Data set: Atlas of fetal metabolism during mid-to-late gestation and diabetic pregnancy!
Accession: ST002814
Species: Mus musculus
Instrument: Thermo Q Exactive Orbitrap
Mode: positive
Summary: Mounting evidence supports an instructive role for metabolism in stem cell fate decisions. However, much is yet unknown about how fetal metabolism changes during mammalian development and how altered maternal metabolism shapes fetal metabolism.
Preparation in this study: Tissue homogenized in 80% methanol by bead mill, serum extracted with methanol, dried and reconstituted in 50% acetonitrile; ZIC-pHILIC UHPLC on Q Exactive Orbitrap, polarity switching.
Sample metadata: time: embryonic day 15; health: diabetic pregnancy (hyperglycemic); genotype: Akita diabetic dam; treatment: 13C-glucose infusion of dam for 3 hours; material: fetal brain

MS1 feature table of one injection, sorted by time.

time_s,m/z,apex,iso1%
1041,299.9554,4.3e3,-
1041,142.0516,4.3e3,-
1044,219.9823,3.4e4,-
1044,257.1519,1.7e4,-
1044,199.9955,1.2e4,-
1044,178.9682,9.2e3,-
1044,215.9729,7.9e3,-
1044,244.9325,6.2e3,-
1044,189.1227,4.3e3,-
1048,212.0697,8.2e3,-
1048,177.1482,4.8e3,-
1051,212.0113,6.8e4,-
1051,212.0595,5.7e4,-
1051,212.1253,3.9e4,-
1051,162.9287,3.3e4,-
1051,212.1359,1.4e4,-
1051,536.8613,7.1e3,-
1051,240.1701,6.2e3,-
1051,252.0482,6.1e3,-
1051,104.0593,4.5e3,-
1051,178.9027,4.1e3,-
1054,296.9251,3.0e4,-
1054,195.9823,2.6e4,-
1054,418.8917,2.5e4,-
1054,136.9495,1.6e4,-
1054,378.8732,1.0e4,-
1054,196.9664,8.6e3,-
1054,438.8391,8.3e3,-
1054,118.0725,7.2e3,-
1054,278.9270,5.8e3,-
1054,356.0047,5.6e3,-
1054,161.9984,5.3e3,-
1054,240.9179,5.2e3,-
1054,104.0425,5.1e3,-
1054,138.0703,4.7e3,-
1058,340.9146,2.6e4,-
1058,422.8629,1.4e4,-
1058,218.8949,8.6e3,-
1058,458.8845,8.2e3,-
1058,171.0881,6.0e3,-
1058,260.9113,5.6e3,-
1058,458.8455,4.5e3,-
1058,544.8025,4.3e3,-
1061,120.9722,4.5e4,13
1061,384.9041,1.0e4,-
1061,359.9209,8.5e3,-
1061,522.8215,4.8e3,-
1065,212.1752,6.6e4,-
1065,203.9553,3.0e4,-
1065,462.8564,7.2e3,-
1065,266.9139,6.5e3,-
1065,146.9252,5.4e3,-
1065,280.9106,4.9e3,-
1065,242.9095,4.4e3,-
1065,353.2057,3.5e3,-
1069,202.9212,6.9e4,-
1069,164.9297,3.4e4,-
1069,218.9481,2.8e4,-
1069,126.0525,1.8e4,-
1069,362.8964,1.7e4,-
1069,212.0522,1.6e4,-
1069,306.9274,8.3e3,-
1069,198.9612,7.2e3,-
1069,490.8685,6.6e3,-
1069,284.8664,5.7e3,-
1069,200.9503,5.0e3,-
1069,188.0266,4.3e3,-
1072,186.9436,8.7e4,12
1072,406.8862,1.8e4,-
1072,296.0504,1.4e4,-
1072,340.0401,1.2e4,-
1072,212.1139,1.1e4,-
1072,524.8557,1.1e4,-
1072,262.9374,1.1e4,-
1072,298.9210,7.1e3,-
1072,264.9327,6.4e3,-
1072,118.0819,4.1e3,-
1076,212.0905,1.0e5,-
1076,226.9358,6.2e4,11
1076,212.0620,5.0e4,-
1076,212.1782,4.5e4,-
1076,268.8925,4.5e4,-
1076,186.9114,1.4e4,-
1076,362.0219,1.2e4,-
1076,328.9090,1.1e4,-
1076,284.9191,9.0e3,-
1076,528.8278,8.8e3,-
1076,424.0220,7.6e3,-
1076,168.0434,7.6e3,-
1076,450.8496,7.3e3,-
1076,306.9010,6.7e3,-
1076,204.9222,6.7e3,-
1076,396.8740,6.5e3,-
1076,384.8782,6.5e3,-
1076,167.0465,6.1e3,-
1076,608.8384,5.8e3,-
1076,550.8103,5.6e3,-
1076,196.1174,5.0e3,-
1076,692.8189,4.6e3,-
1079,292.9073,4.9e4,12
